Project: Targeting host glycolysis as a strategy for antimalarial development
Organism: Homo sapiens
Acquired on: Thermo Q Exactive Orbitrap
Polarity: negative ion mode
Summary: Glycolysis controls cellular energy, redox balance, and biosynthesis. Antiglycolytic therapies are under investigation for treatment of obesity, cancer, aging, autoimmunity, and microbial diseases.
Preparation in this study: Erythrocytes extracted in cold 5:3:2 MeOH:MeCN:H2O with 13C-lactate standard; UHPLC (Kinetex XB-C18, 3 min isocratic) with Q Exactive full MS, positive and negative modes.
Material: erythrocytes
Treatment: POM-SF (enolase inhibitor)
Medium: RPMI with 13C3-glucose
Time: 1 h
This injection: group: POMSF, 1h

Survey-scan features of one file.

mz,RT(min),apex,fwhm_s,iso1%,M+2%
158.988,1.29,3.3e5,16,-,-
96.968,1.33,3.0e6,9,-,-
152.935,1.33,1.8e5,9,-,-
152.011,1.33,3.5e4,3,-,-
89.023,1.34,3.4e6,4,-,-
94.923,1.34,2.6e6,3,-,-
176.980,1.34,4.5e5,10,13,39
134.893,1.34,1.3e5,3,-,-
156.930,1.34,4.6e4,4,-,-
192.958,1.34,4.3e4,26,-,-
136.916,1.34,3.6e4,4,-,-
317.032,1.34,2.9e4,4,-,-
214.883,1.34,2.8e4,3,-,-
156.983,1.34,2.5e4,6,-,-
339.066,1.35,4.2e4,4,-,-
115.030,1.36,4.5e4,10,-,-
492.906,1.36,3.3e4,3,-,-
87.035,1.36,2.9e4,5,-,-
305.023,1.37,5.5e5,5,11,-
157.993,1.37,2.0e5,16,-,-
141.021,1.37,1.3e5,14,-,-
259.073,1.37,1.3e5,15,-,-
141.020,1.37,1.1e5,5,-,-
275.047,1.37,4.4e4,11,-,-
212.064,1.37,3.3e4,3,-,-
340.064,1.37,3.0e4,3,-,-
455.027,1.37,2.9e4,5,-,-
320.997,1.39,5.5e5,5,-,-
238.993,1.39,4.5e5,15,6,-
403.000,1.39,2.6e5,5,-,-
336.971,1.39,2.4e5,11,-,-
418.974,1.39,2.1e5,4,-,-
387.026,1.39,1.9e5,4,-,-
282.957,1.39,1.1e5,4,-,-
485.003,1.39,1.0e5,3,-,-
254.968,1.39,9.6e4,5,-,-
500.977,1.39,8.9e4,4,-,-
434.947,1.39,8.6e4,4,-,-
463.009,1.39,7.6e4,5,-,-
260.975,1.39,7.6e4,11,-,-
473.307,1.39,4.8e4,10,-,-
352.945,1.39,4.7e4,3,-,-
516.950,1.39,4.4e4,3,-,-
447.034,1.39,4.3e4,5,-,-
127.995,1.39,4.1e4,8,-,-
582.979,1.39,4.0e4,3,-,-
280.043,1.39,3.1e4,8,-,-
271.081,1.39,2.8e4,3,-,-
178.972,1.40,4.6e5,15,-,-
160.988,1.40,1.9e5,5,-,-
181.008,1.40,1.4e5,5,-,-
365.031,1.40,1.3e5,6,27,-
298.931,1.40,1.3e5,5,-,-
278.986,1.40,9.4e4,4,-,-
230.046,1.40,7.8e4,5,-,-
360.989,1.40,7.7e4,4,-,-
255.107,1.40,7.3e4,16,-,-
263.012,1.40,7.0e4,5,-,-
146.972,1.40,6.8e4,5,-,-
376.963,1.40,6.8e4,4,-,-
200.954,1.40,5.7e4,7,-,-
380.934,1.40,5.5e4,3,-,-
396.908,1.40,5.5e4,3,-,-
294.960,1.40,5.4e4,4,-,-
176.962,1.40,5.1e4,6,-,-
345.015,1.40,4.9e4,3,-,-
478.982,1.40,4.4e4,5,-,-
276.949,1.40,4.3e4,5,-,-
351.016,1.40,3.9e4,6,-,-
142.995,1.40,3.8e4,4,-,-
392.937,1.40,3.5e4,3,-,-
458.966,1.40,3.4e4,3,-,-
383.003,1.40,2.6e4,3,-,-
369.021,1.40,2.5e4,10,-,-
268.942,1.40,2.5e4,3,-,-
283.028,1.41,4.6e5,12,16,17
99.005,1.41,3.5e5,8,-,-
381.005,1.41,1.1e5,6,-,-
314.905,1.41,9.4e4,4,-,-
262.069,1.41,7.9e4,3,-,-
196.982,1.41,6.0e4,6,-,-
236.065,1.41,5.6e4,4,-,-
294.093,1.41,5.0e4,4,-,-
158.969,1.41,4.7e4,4,-,-
84.989,1.41,4.6e4,11,-,-
262.955,1.41,4.5e4,4,-,-
284.916,1.41,4.5e4,5,-,-
396.980,1.41,3.8e4,4,-,-
180.930,1.41,2.7e4,6,-,-
166.993,1.41,2.5e4,5,-,-
174.107,1.41,2.4e4,6,-,-
300.890,1.41,2.3e4,3,-,-
78.984,1.42,2.0e6,8,-,-
180.065,1.42,6.6e5,4,10,-
212.090,1.42,6.1e5,4,9,-
228.064,1.42,2.5e5,4,-,-
198.074,1.42,2.0e5,4,-,-
194.946,1.42,1.6e5,16,-,-
299.002,1.42,1.4e5,6,19,25
114.979,1.42,9.9e4,11,-,-
